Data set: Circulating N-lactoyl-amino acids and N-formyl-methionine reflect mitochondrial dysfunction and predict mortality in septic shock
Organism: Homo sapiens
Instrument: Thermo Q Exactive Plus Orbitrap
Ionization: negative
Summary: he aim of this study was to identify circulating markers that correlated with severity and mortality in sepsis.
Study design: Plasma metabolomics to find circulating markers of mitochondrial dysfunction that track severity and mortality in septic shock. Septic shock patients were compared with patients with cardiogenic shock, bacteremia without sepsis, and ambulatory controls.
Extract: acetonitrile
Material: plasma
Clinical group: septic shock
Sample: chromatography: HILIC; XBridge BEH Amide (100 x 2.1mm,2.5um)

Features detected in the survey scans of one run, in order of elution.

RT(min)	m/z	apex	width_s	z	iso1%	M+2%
1.49	361.202	2.7e5	5	-	-	-
1.49	851.596	1.7e5	6	-	-	-
1.49	447.135	1.4e5	6	-	-	-
1.49	265.181	1.1e5	5	-	-	-
1.49	363.182	9.2e4	5	-	-	-
1.49	282.208	8.9e4	6	-	-	-
1.49	93.512	7.8e4	5	-	-	-
1.51	404.208	9.4e5	6	1	22	-
1.51	236.106	9.3e5	6	1	14	-
1.51	85.005	6.2e5	19	-	-	-
1.51	342.204	5.5e5	6	-	-	-
1.51	823.561	5.2e5	6	-	-	-
1.51	772.529	4.5e5	6	-	-	-
1.51	593.479	3.5e5	8	1	37	-
1.51	173.072	3.3e5	10	-	-	-
1.51	595.495	3.3e5	7	1	43	-
1.51	309.171	3.0e5	7	-	-	-
1.51	162.020	2.0e5	7	-	-	-
1.51	220.147	1.9e5	6	-	-	-
1.51	312.255	1.9e5	6	-	-	-
1.51	847.560	1.7e5	5	1	65	-
1.51	206.034	1.7e5	5	-	-	-
1.51	376.098	1.6e5	7	-	-	-
1.51	573.453	1.6e5	8	-	-	-
1.51	310.239	1.3e5	6	-	-	-
1.51	849.576	1.3e5	6	-	-	-
1.51	591.463	1.1e5	8	-	-	-
1.51	473.364	8.7e4	8	-	-	-
1.53	239.165	9.6e5	7	1	15	-
1.53	750.544	9.3e5	6	1	49	-
1.53	790.535	9.0e5	5	1	57	-
1.53	216.063	8.6e5	7	1	12	-
1.53	127.028	6.3e5	5	-	-	-
1.53	283.109	6.2e5	8	1	17	-
1.53	774.545	5.9e5	5	1	42	-
1.53	788.522	5.9e5	5	1	55	-
1.53	171.055	4.1e5	6	-	-	-
1.53	435.203	4.0e5	6	-	-	-
1.53	825.578	3.6e5	7	-	-	-
1.53	827.595	3.2e5	8	1	33	-
1.53	445.333	2.8e5	6	1	34	-
1.53	310.006	2.5e5	8	-	-	-
1.53	364.188	2.1e5	5	-	-	-
1.53	163.077	1.8e5	10	-	-	-
1.53	171.065	1.6e5	6	-	-	-
1.53	449.150	1.6e5	5	-	-	-
1.53	368.281	1.3e5	5	-	-	-
1.53	281.992	1.0e5	5	-	-	-
1.53	123.056	8.4e4	8	-	-	-
1.53	412.246	8.1e4	6	-	-	-
1.53	257.212	7.9e4	6	-	-	-
1.53	295.807	7.7e4	7	-	-	-
1.55	279.996	9.4e5	8	-	-	-
1.55	340.188	5.8e5	6	-	-	-
1.55	814.561	4.8e5	7	1	46	-
1.55	736.493	4.1e5	5	-	-	-
1.55	90.734	3.6e5	6	-	-	-
1.55	96.033	3.3e5	8	-	-	-
1.55	284.223	3.2e5	5	-	-	-
1.55	429.301	3.2e5	6	-	-	-
1.55	90.845	1.7e5	6	-	-	-
1.55	171.012	1.3e5	7	-	-	-
1.55	333.207	1.3e5	6	-	-	-
1.55	181.124	1.1e5	7	-	-	-
1.55	90.958	1.0e5	7	-	-	-
1.55	84.950	8.8e4	5	-	-	-
1.55	90.732	8.1e4	8	-	-	-
1.57	790.564	7.9e5	5	1	39	37
1.57	801.576	5.7e5	9	1	38	-
1.57	408.239	2.7e5	6	-	-	-
1.57	180.103	2.0e5	5	-	-	-
1.57	155.071	2.0e5	8	-	-	-
1.57	191.108	1.5e5	9	-	-	-
1.57	219.078	1.4e5	7	-	-	-
1.57	227.997	1.1e5	9	-	-	-
1.57	130.931	9.8e4	13	-	-	-
1.57	804.577	8.5e4	6	-	-	-
1.59	151.040	1.0e6	3	-	-	-
1.59	315.254	8.4e5	5	-	-	-
1.59	84.009	8.2e5	5	-	-	-
1.59	243.197	6.9e5	10	-	-	-
1.59	201.092	6.2e5	6	-	-	-
1.59	372.178	5.0e5	3	-	-	-
1.59	121.102	3.0e5	5	-	-	-
1.59	398.063	2.6e5	6	-	-	-
1.59	195.033	1.3e5	7	-	-	-
1.59	265.075	1.3e5	15	-	-	-
1.59	111.039	1.2e5	9	-	-	-
1.59	195.103	1.0e5	6	-	-	-
1.59	234.976	9.1e4	21	-	-	-
1.61	202.064	9.5e5	3	-	-	-
1.61	98.025	9.0e5	7	-	-	-
1.61	81.022	8.4e5	3	-	-	-
1.61	109.041	8.0e5	6	-	-	-
1.61	509.288	7.4e5	3	-	-	-
1.61	124.015	6.9e5	3	-	-	-
1.61	374.194	6.9e5	3	-	-	-
1.61	125.023	6.9e5	5	-	-	-
1.61	139.051	6.8e5	3	-	-	-
1.61	418.153	6.0e5	3	-	-	-
1.61	270.014	5.2e5	3	-	-	-
1.61	141.071	5.1e5	3	-	-	-
1.61	211.134	4.6e5	6	-	-	-
1.61	187.040	4.1e5	5	-	-	-
1.61	833.518	4.1e5	3	-	-	-
1.61	157.066	3.9e5	5	-	-	-
1.61	183.103	3.7e5	5	-	-	-
1.61	857.518	3.7e5	3	1	37	-
1.61	468.308	3.4e5	5	-	-	-
1.61	356.183	3.4e5	5	-	-	-
1.61	401.155	3.4e5	3	-	-	-
1.61	108.033	3.3e5	3	-	-	-
1.61	221.082	3.0e5	5	-	-	-
1.61	230.055	3.0e5	8	-	-	-
1.61	483.273	3.0e5	3	-	-	-
1.61	199.134	2.9e5	5	-	-	-
1.61	81.010	2.7e5	3	-	-	-
1.61	189.052	2.6e5	6	-	-	-
1.61	354.168	2.6e5	3	-	-	-
1.61	211.145	2.5e5	5	-	-	-
1.61	137.036	2.4e5	7	-	-	-
1.61	233.053	2.4e5	3	-	-	-
1.61	201.056	2.3e5	8	-	-	-
1.61	442.293	2.2e5	7	-	-	-
1.61	139.028	2.2e5	5	-	-	-
1.61	201.150	2.2e5	6	-	-	-
1.61	443.175	2.1e5	5	-	-	-
1.61	134.061	1.8e5	6	-	-	-
1.61	253.145	1.7e5	3	-	-	-
1.61	311.090	1.7e5	6	-	-	-
1.61	431.317	1.6e5	8	-	-	-
1.61	125.036	1.6e5	6	-	-	-
1.61	209.118	1.5e5	7	-	-	-
1.61	127.051	1.3e5	10	-	-	-
1.61	153.103	1.3e5	5	-	-	-
1.61	869.675	1.3e5	5	-	-	-
1.61	111.020	1.2e5	8	-	-	-
1.61	224.971	1.1e5	8	-	-	-
1.61	267.091	1.1e5	24	-	-	-
1.61	150.056	1.0e5	19	-	-	-
1.63	300.120	8.2e5	5	-	-	-
1.63	761.582	6.4e5	6	1	45	-
1.63	759.566	6.0e5	6	1	46	-
1.63	733.551	2.1e5	5	-	-	-
1.63	787.598	1.7e5	7	-	-	-
1.63	96.009	1.6e5	106	-	-	-
1.63	287.223	1.1e5	13	-	-	-
1.63	325.075	9.6e4	8	-	-	-
1.65	85.030	3.6e5	15	-	-	-
1.65	406.224	2.4e5	9	-	-	-
1.65	493.281	2.2e5	5	-	-	-
1.65	92.026	9.0e4	16	-	-	-
1.67	628.363	1.2e5	6	-	-	-
1.67	128.260	1.1e5	13	-	-	-
1.67	424.198	1.0e5	8	-	-	-
1.67	181.087	7.8e4	20	-	-	-
1.67	85.066	5.9e4	12	-	-	-
1.69	141.092	9.2e5	15	-	-	-
1.69	565.363	5.6e5	5	1	30	-
1.69	604.363	3.6e5	6	1	38	-
1.69	626.346	3.4e5	6	1	31	-
1.69	585.353	1.8e5	3	-	-	-
1.69	652.420	1.5e5	5	-	-	-
1.69	130.054	7.1e4	11	-	-	-
1.69	605.322	5.8e4	8	-	-	-
1.69	283.256	4.0e4	9	-	-	-
1.71	563.347	9.1e5	5	1	34	-
1.71	146.966	5.8e5	6	-	-	-
1.71	344.052	5.7e5	3	-	-	-
1.71	119.035	4.0e5	19	-	-	-
1.71	583.337	2.9e5	7	-	-	-
1.71	650.404	2.2e5	5	-	-	-
1.71	648.388	2.0e5	7	1	38	-
1.71	585.331	2.0e5	6	-	-	-
1.71	504.308	1.9e5	5	-	-	-
1.71	600.330	1.5e5	3	-	-	-
1.71	516.155	1.1e5	5	-	-	-
1.71	250.045	1.1e5	7	-	-	-
1.71	566.347	9.2e4	6	-	-	-
1.71	255.621	8.1e4	3	-	-	-
1.71	564.331	6.6e4	6	-	-	-
1.72	561.331	9.6e5	6	1	32	-
1.72	624.389	5.9e5	6	1	33	-
1.72	197.155	5.1e5	6	1	13	-
1.72	526.295	4.8e5	6	1	32	-
1.72	581.321	4.0e5	6	1	20	-
1.72	556.326	3.6e5	5	-	-	-
1.72	328.162	2.1e5	6	-	-	-
1.72	540.331	2.1e5	6	1	32	-
1.72	129.072	2.0e5	12	-	-	-
1.72	502.295	1.6e5	6	-	-	-
1.72	449.255	1.5e5	5	-	-	-
1.72	576.331	1.5e5	3	-	-	-
1.72	724.420	1.3e5	5	-	-	-
1.72	503.298	8.8e4	5	-	-	-
1.72	566.384	6.1e4	5	-	-	-
1.72	233.067	3.4e4	9	-	-	-
1.74	177.040	7.0e5	10	-	-	-
1.74	129.064	2.0e5	15	-	-	-
1.74	535.315	2.0e5	6	-	-	-
1.74	540.367	1.2e5	5	-	-	-
1.74	301.079	9.2e4	9	-	-	-
1.76	129.007	3.3e5	13	-	-	-
1.76	440.193	1.4e5	8	-	-	-
1.76	247.082	1.4e5	11	-	-	-
1.76	555.306	1.3e5	7	-	-	-
1.76	819.552	1.3e5	7	1	44	-
1.76	498.263	1.1e5	6	-	-	-
1.76	245.895	6.3e4	5	-	-	-
1.76	428.230	5.8e4	9	-	-	-
1.76	847.625	4.7e4	15	-	-	-
1.76	304.089	3.8e4	9	-	-	-
1.78	426.214	6.2e5	8	1	28	-
1.78	129.105	3.6e5	8	-	-	-
1.78	129.008	1.5e5	9	-	-	-
1.78	243.899	1.3e5	7	-	-	-
1.78	161.914	1.2e5	9	-	-	-
1.78	821.566	1.1e5	13	1	53	-
1.78	494.284	7.7e4	6	-	-	-
1.78	847.582	5.2e4	11	-	-	-
1.78	870.679	4.4e4	18	1	85	-
1.78	102.038	4.3e4	83	-	-	-
1.78	263.129	3.7e4	6	-	-	-
1.80	211.059	4.7e5	16	-	-	-
1.80	263.023	2.2e5	11	-	-	-
1.80	214.033	1.9e5	9	-	-	-
1.80	262.070	1.4e5	24	2	34	-
1.80	526.315	6.6e4	7	-	-	-
1.80	474.263	6.5e4	6	-	-	-
1.80	764.556	6.2e4	9	-	-	-
1.80	191.056	4.2e4	8	-	-	-
1.80	233.155	3.4e4	53	-	-	-
1.80	147.947	3.4e4	20	-	-	-
1.82	450.263	2.3e5	7	1	19	-
1.82	281.101	2.1e5	8	-	-	-
1.82	857.518	1.2e5	6	-	-	-
1.82	179.057	1.1e5	12	-	-	-
1.82	861.550	9.7e4	6	1	54	-
1.82	128.072	9.5e4	20	-	-	-
1.82	162.940	9.4e4	12	-	-	-
1.82	887.558	7.3e4	6	-	-	-
1.82	203.129	6.6e4	14	-	-	-
1.82	129.031	5.7e4	19	-	-	-
1.82	172.088	5.5e4	14	-	-	-
1.82	307.104	4.7e4	5	-	-	-
1.82	240.036	4.4e4	5	-	-	-
1.82	130.095	4.0e4	5	-	-	-
1.82	762.543	3.6e4	5	-	-	-
1.82	859.530	3.6e4	6	-	-	-
1.82	247.155	3.3e4	5	-	-	-
1.82	257.070	3.1e4	12	-	-	-
1.84	117.030	5.0e5	13	-	-	-
1.84	394.056	4.9e5	8	1	14	-
1.84	427.270	1.7e5	10	1	22	-
1.84	377.095	1.2e5	8	-	-	-
1.84	268.997	8.6e4	13	-	-	-
1.84	223.065	7.0e4	11	-	-	-
1.84	835.534	6.4e4	6	-	-	-
1.84	430.245	5.7e4	6	-	-	-
1.84	184.044	4.9e4	13	-	-	-
1.84	398.124	4.9e4	8	-	-	-
1.84	524.214	4.4e4	5	-	-	-
1.84	461.124	4.3e4	7	-	-	-
1.84	439.374	3.9e4	6	-	-	-
1.84	843.659	3.1e4	14	-	-	-
1.86	134.007	2.7e5	17	-	-	-
1.86	171.103	1.7e5	35	-	-	-
1.86	833.519	9.1e4	7	-	-	-
1.86	400.042	7.0e4	18	-	-	-
1.86	216.078	6.4e4	14	-	-	-
1.86	197.118	4.9e4	18	-	-	-
1.86	171.986	4.5e4	6	-	-	-
1.86	243.992	4.5e4	14	-	-	-
1.86	139.076	3.6e4	20	-	-	-
1.86	231.066	3.4e4	14	-	-	-
1.86	211.098	3.4e4	11	-	-	-
1.88	243.056	6.2e5	13	1	10	5
1.88	302.099	5.4e5	7	1	14	-
1.88	113.097	3.5e5	18	-	-	-
1.88	156.024	2.4e5	13	-	-	-
1.88	164.035	1.8e5	13	-	-	-
1.88	115.036	1.6e5	5	-	-	-
1.88	108.020	1.5e5	13	-	-	-
1.88	267.085	8.7e4	8	-	-	-
1.88	224.026	7.3e4	10	-	-	-
1.88	101.981	5.0e4	8	-	-	-
1.88	115.032	4.5e4	11	-	-	-
1.88	162.020	4.5e4	18	-	-	-
1.88	135.895	4.3e4	6	-	-	-
1.88	200.018	4.0e4	6	-	-	-
1.88	446.088	3.6e4	5	-	-	-
1.88	184.019	3.4e4	11	-	-	-
1.90	133.992	4.9e5	13	-	-	-
1.90	211.030	2.5e5	13	-	-	-
1.90	331.061	1.3e5	11	-	-	-
1.90	132.868	1.1e5	11	-	-	-
1.90	212.037	9.9e4	13	-	-	-
1.90	115.081	8.9e4	8	-	-	-
1.90	213.045	7.5e4	13	-	-	-
1.90	133.051	5.9e4	10	-	-	-
1.90	80.965	4.3e4	12	-	-	-
1.90	188.072	4.0e4	18	-	-	-
1.90	119.947	3.9e4	7	-	-	-
1.90	115.047	3.8e4	10	-	-	-
1.92	314.099	8.2e4	12	-	-	-
1.92	171.057	7.3e4	22	-	-	-
1.92	367.038	6.8e4	10	-	-	-
1.92	179.995	5.3e4	16	-	-	-
1.92	88.049	3.4e4	14	-	-	-
1.92	628.362	3.3e4	24	-	-	-
1.94	117.044	1.7e5	18	-	-	-
1.94	199.018	9.3e4	13	-	-	-
1.94	213.017	6.1e4	11	-	-	-
1.94	168.981	6.0e4	13	-	-	-
1.94	209.014	5.8e4	24	-	-	-
1.94	134.865	5.6e4	14	-	-	-
1.94	284.112	4.1e4	18	-	-	-
1.94	182.931	4.0e4	6	-	-	-
1.94	125.900	3.9e4	8	-	-	-
1.94	182.032	3.7e4	10	-	-	-
1.96	253.069	7.7e4	11	-	-	-
1.96	215.072	6.9e4	23	-	-	-
1.96	136.991	4.2e4	25	-	-	-
1.96	350.076	3.5e4	7	-	-	-
1.96	214.055	3.4e4	8	-	-	-
1.98	221.067	1.7e5	12	-	-	-
1.98	227.129	1.1e5	24	-	-	-
1.98	155.033	8.7e4	12	-	-	-
1.98	407.135	8.4e4	18	-	-	-
1.98	160.040	7.3e4	13	-	-	-
1.98	257.176	6.7e4	26	-	-	-
1.98	584.357	5.3e4	14	-	-	-
1.98	636.389	4.5e4	13	-	-	-
1.98	253.145	3.7e4	26	-	-	-
1.98	166.984	3.6e4	14	-	-	-
1.98	117.929	3.5e4	12	-	-	-
1.98	100.986	3.3e4	6	-	-	-
1.98	196.994	3.3e4	10	-	-	-
1.98	222.023	3.1e4	6	-	-	-
2.00	87.045	7.0e5	19	-	-	-
2.00	179.035	5.5e5	20	1	10	-
2.00	299.046	3.2e5	19	-	-	-
2.00	161.046	2.3e5	16	-	-	-
2.00	197.043	2.1e5	16	-	-	-
2.00	242.176	1.9e5	20	1	18	-
2.00	115.044	1.8e5	16	-	-	-
2.00	200.129	1.5e5	28	-	-	-
2.00	271.094	1.2e5	12	-	-	-
2.00	116.080	1.1e5	17	-	-	-
2.00	127.076	1.0e5	19	-	-	-
2.00	255.056	7.9e4	18	-	-	-
2.00	197.022	6.7e4	7	-	-	-
2.00	307.070	5.9e4	6	-	-	-
2.00	119.050	5.4e4	20	-	-	-
2.00	143.035	4.8e4	11	-	-	-
2.00	277.093	4.4e4	8	-	-	-
2.00	250.109	3.7e4	16	-	-	-
2.00	198.114	3.4e4	31	-	-	-
2.02	125.036	1.5e5	17	-	-	-
2.02	610.373	1.1e5	14	1	37	-
2.02	293.055	8.4e4	6	-	-	-
2.02	186.077	5.8e4	17	-	-	-
2.02	132.997	5.5e4	16	-	-	-
2.02	241.040	5.2e4	35	-	-	-
2.02	145.041	4.8e4	43	-	-	-
2.02	391.286	4.8e4	30	-	-	-
2.04	134.895	4.5e5	7	-	-	-
2.04	136.892	1.5e5	6	-	-	-
2.04	210.104	1.2e5	16	-	-	-
2.04	204.124	1.1e5	13	-	-	-
2.04	147.045	1.0e5	19	-	-	-
2.04	183.114	6.7e4	13	-	-	-
2.04	634.373	4.0e4	12	-	-	-
2.04	313.079	3.2e4	44	-	-	-
2.06	885.550	2.7e5	10	1	55	-
2.06	265.978	9.1e4	11	-	-	-
2.06	243.135	8.9e4	12	-	-	-
2.06	267.976	7.6e4	13	-	-	-
2.06	351.020	6.0e4	7	-	-	-
2.06	353.018	5.8e4	6	-	-	-
2.06	167.071	5.5e4	23	-	-	-
2.06	240.972	5.2e4	6	-	-	-
2.06	242.970	5.0e4	6	-	-	-
2.06	117.046	4.2e4	24	-	-	-
2.08	447.206	1.8e5	25	1	25	-
2.08	253.967	3.2e4	10	-	-	-
2.10	167.852	8.2e4	16	-	-	-
2.10	423.979	7.3e4	10	-	-	-
2.10	112.011	5.9e4	14	-	-	-
2.10	883.534	4.5e4	11	-	-	-
2.10	171.848	4.1e4	14	-	-	-
2.10	300.049	3.5e4	19	-	-	-
2.12	189.004	9.1e5	11	1	8	-
2.12	161.009	2.5e5	11	-	-	-
2.12	182.825	2.3e5	11	-	-	-
2.12	270.928	2.2e5	10	-	-	-
2.12	303.681	1.3e5	10	-	-	-
2.12	180.827	1.2e5	11	-	-	-
2.12	857.519	9.8e4	12	1	52	-
2.12	380.970	9.5e4	10	-	-	-
